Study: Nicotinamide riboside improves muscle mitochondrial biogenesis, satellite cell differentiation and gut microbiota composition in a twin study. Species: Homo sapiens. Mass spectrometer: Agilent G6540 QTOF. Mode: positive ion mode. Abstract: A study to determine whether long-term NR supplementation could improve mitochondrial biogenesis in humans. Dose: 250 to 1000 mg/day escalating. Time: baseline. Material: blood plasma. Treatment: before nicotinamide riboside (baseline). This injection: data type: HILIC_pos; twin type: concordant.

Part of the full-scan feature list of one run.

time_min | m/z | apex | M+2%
10.49 | 195.185 | 6.3e2 | -
10.49 | 218.984 | 5.5e2 | -
10.49 | 155.080 | 4.3e2 | -
10.50 | 239.149 | 9.8e2 | -
10.50 | 256.175 | 8.1e2 | -
10.51 | 237.232 | 7.0e2 | -
10.51 | 112.039 | 5.7e2 | -
10.51 | 243.286 | 3.7e2 | -
10.52 | 369.384 | 6.4e2 | -
10.54 | 182.138 | 7.0e2 | -
10.54 | 325.203 | 4.6e2 | -
10.54 | 196.153 | 4.5e2 | -
10.55 | 211.142 | 5.4e2 | -
10.55 | 210.170 | 4.8e2 | -
10.58 | 428.338 | 4.4e2 | -
10.59 | 123.084 | 7.5e2 | -
10.59 | 143.117 | 5.8e2 | -
10.59 | 227.175 | 5.5e2 | -
10.60 | 295.212 | 1.1e3 | -
10.60 | 203.064 | 6.6e2 | -
10.60 | 279.159 | 5.4e2 | -
10.60 | 676.678 | 3.9e2 | -
10.61 | 281.196 | 6.6e2 | -
10.61 | 296.210 | 4.6e2 | -
10.61 | 240.180 | 3.7e2 | -
10.62 | 168.123 | 1.9e3 | -
10.62 | 435.321 | 1.1e3 | -
10.62 | 137.070 | 4.9e2 | -
10.62 | 300.200 | 4.1e2 | -
10.63 | 251.186 | 1.2e3 | -
10.63 | 316.321 | 4.9e2 | -
10.63 | 145.985 | 4.1e2 | -
10.64 | 212.149 | 1.5e3 | -
10.64 | 223.155 | 1.1e3 | -
10.64 | 209.138 | 8.1e2 | -
10.64 | 196.127 | 7.4e2 | -
10.64 | 312.239 | 4.4e2 | -
10.64 | 322.282 | 4.0e2 | -
10.65 | 256.177 | 5.3e2 | -
10.65 | 273.255 | 5.2e2 | -
10.65 | 162.126 | 4.4e2 | -
10.66 | 179.127 | 8.6e2 | -
10.66 | 208.135 | 6.6e2 | -
10.66 | 145.076 | 6.5e2 | -
10.66 | 395.167 | 6.0e2 | -
10.66 | 178.122 | 4.3e2 | -
10.66 | 152.099 | 3.8e2 | -
10.67 | 196.151 | 5.2e2 | -
10.67 | 123.055 | 4.8e2 | -
10.67 | 310.230 | 4.0e2 | -
10.67 | 385.349 | 3.9e2 | -
10.68 | 239.151 | 9.7e2 | -
10.68 | 256.173 | 6.2e2 | -
10.69 | 708.510 | 2.1e3 | -
10.69 | 237.170 | 1.2e3 | -
10.69 | 226.180 | 5.9e2 | -
10.69 | 780.634 | 5.1e2 | -
10.69 | 174.954 | 3.9e2 | -
10.70 | 707.490 | 5.9e2 | -
10.70 | 610.621 | 5.2e2 | -
10.70 | 582.591 | 4.3e2 | -
10.70 | 924.010 | 3.9e2 | -
10.71 | 309.227 | 8.8e2 | -
10.71 | 129.103 | 7.7e2 | -
10.71 | 229.198 | 5.4e2 | -
10.71 | 563.466 | 4.9e2 | -
10.71 | 110.059 | 4.4e2 | -
10.72 | 742.616 | 5.1e2 | -
10.72 | 155.080 | 4.3e2 | -
10.72 | 133.084 | 4.1e2 | -
10.73 | 593.595 | 6.9e2 | -
10.73 | 391.342 | 3.9e2 | -
10.74 | 714.591 | 5.7e2 | -
10.74 | 756.636 | 5.3e2 | -
10.74 | 656.582 | 4.2e2 | -
10.74 | 726.621 | 4.1e2 | -
10.74 | 294.204 | 4.1e2 | -
10.75 | 522.597 | 4.8e2 | -
10.76 | 550.628 | 4.9e2 | -
10.76 | 768.658 | 4.0e2 | -
10.77 | 223.988 | 4.3e2 | -
10.79 | 172.956 | 8.1e2 | -
10.79 | 227.176 | 6.9e2 | -
10.79 | 145.076 | 6.4e2 | -
10.82 | 285.299 | 7.1e2 | -
10.82 | 571.457 | 5.1e2 | -
10.82 | 196.126 | 4.6e2 | -
10.82 | 148.111 | 4.2e2 | -
10.83 | 364.344 | 8.7e2 | -
10.83 | 193.146 | 5.4e2 | -
10.84 | 123.055 | 7.8e2 | -
10.84 | 208.132 | 3.9e2 | -
10.85 | 377.329 | 6.7e2 | -
10.85 | 683.601 | 5.4e2 | -
10.86 | 239.082 | 8.3e2 | -
10.86 | 700.630 | 7.4e2 | -
10.86 | 557.441 | 4.4e2 | -
10.87 | 700.624 | 1.1e3 | -
10.87 | 684.608 | 6.2e2 | -
10.88 | 794.725 | 5.7e2 | -
10.88 | 824.764 | 3.8e2 | -
10.89 | 235.132 | 4.5e2 | -
10.89 | 836.774 | 4.3e2 | -
10.90 | 822.751 | 4.8e2 | -
10.90 | 900.799 | 4.4e2 | -
10.90 | 810.753 | 4.0e2 | -
10.90 | 862.782 | 3.8e2 | -
10.91 | 902.816 | 5.8e2 | -
10.91 | 796.741 | 5.0e2 | -
10.91 | 820.739 | 4.6e2 | -
10.91 | 214.179 | 3.9e2 | -
10.92 | 848.768 | 6.2e2 | -
10.92 | 394.169 | 5.9e2 | -
10.92 | 513.418 | 5.5e2 | -
10.92 | 256.261 | 4.2e2 | -
10.93 | 309.297 | 5.4e2 | -
10.93 | 876.800 | 4.0e2 | -
10.94 | 352.320 | 4.9e2 | -
10.95 | 203.064 | 7.9e2 | -
10.95 | 337.328 | 7.3e2 | -
10.95 | 903.821 | 4.2e2 | -
10.96 | 111.055 | 5.2e2 | -
10.96 | 147.056 | 4.1e2 | -
10.96 | 396.359 | 3.7e2 | -
10.97 | 615.493 | 5.7e2 | -
10.97 | 429.340 | 4.9e2 | -
10.97 | 306.277 | 4.3e2 | -
10.97 | 211.088 | 3.9e2 | -
10.98 | 212.145 | 1.5e3 | -
10.98 | 89.060 | 4.7e2 | -
10.99 | 137.070 | 8.8e2 | -
10.99 | 392.291 | 6.6e2 | -
10.99 | 208.169 | 4.6e2 | -
10.99 | 335.278 | 3.7e2 | -
11.00 | 710.202 | 5.9e2 | -
11.00 | 606.391 | 5.2e2 | -
11.00 | 224.127 | 4.8e2 | -
11.01 | 227.169 | 7.3e2 | -
11.01 | 528.432 | 5.2e2 | -
11.01 | 169.124 | 4.5e2 | -
11.01 | 243.205 | 4.1e2 | -
11.02 | 288.252 | 3.8e2 | -
11.02 | 226.124 | 3.7e2 | -
11.03 | 316.321 | 4.5e2 | -
11.03 | 211.168 | 4.3e2 | -
11.04 | 256.177 | 5.4e2 | -
11.04 | 123.055 | 5.2e2 | -
11.04 | 326.341 | 3.8e2 | -
11.04 | 135.055 | 3.8e2 | -
11.05 | 605.387 | 1.8e3 | -
11.05 | 716.545 | 4.3e2 | -
11.06 | 498.403 | 6.0e2 | -
11.06 | 676.678 | 5.5e2 | -
11.06 | 172.133 | 5.2e2 | -
11.06 | 199.128 | 4.5e2 | -
11.06 | 258.208 | 3.8e2 | -
11.07 | 209.153 | 4.8e2 | -
11.07 | 300.201 | 4.4e2 | -
11.07 | 213.193 | 4.0e2 | -
11.07 | 703.531 | 3.8e2 | -
11.07 | 89.061 | 3.8e2 | -
11.08 | 251.185 | 7.3e2 | -
11.08 | 542.431 | 4.6e2 | -
11.08 | 462.318 | 4.5e2 | -
11.10 | 385.350 | 8.8e2 | -
11.10 | 114.091 | 8.7e2 | -
11.11 | 227.173 | 1.3e3 | -
11.11 | 279.160 | 7.4e2 | -
11.11 | 454.373 | 4.8e2 | -
11.11 | 218.077 | 4.4e2 | -
11.12 | 337.323 | 8.3e2 | -
11.12 | 688.520 | 6.5e2 | -
11.12 | 347.316 | 5.6e2 | -
11.12 | 178.158 | 4.1e2 | -
11.13 | 675.676 | 8.4e2 | -
11.13 | 585.474 | 5.2e2 | -
11.13 | 508.547 | 4.0e2 | -
11.13 | 563.465 | 3.9e2 | -
11.14 | 213.148 | 4.6e2 | -
11.14 | 313.329 | 4.4e2 | -
11.15 | 122.054 | 1.2e3 | -
11.15 | 152.117 | 7.5e2 | -
11.15 | 322.281 | 5.7e2 | -
11.15 | 689.521 | 4.3e2 | -
11.15 | 196.125 | 3.9e2 | -
11.16 | 294.207 | 6.9e2 | -
11.16 | 216.196 | 6.7e2 | -
11.16 | 111.054 | 6.5e2 | -
11.16 | 601.475 | 5.0e2 | -
11.16 | 629.502 | 4.2e2 | -
11.17 | 758.572 | 6.1e2 | -
11.17 | 566.569 | 5.2e2 | -
11.17 | 349.298 | 4.9e2 | -
11.17 | 178.160 | 4.6e2 | -
11.17 | 388.256 | 4.0e2 | -
11.18 | 325.200 | 7.6e2 | -
11.19 | 334.308 | 6.7e2 | -
11.19 | 235.132 | 4.9e2 | -
11.19 | 240.195 | 4.7e2 | -
11.19 | 198.186 | 3.9e2 | -
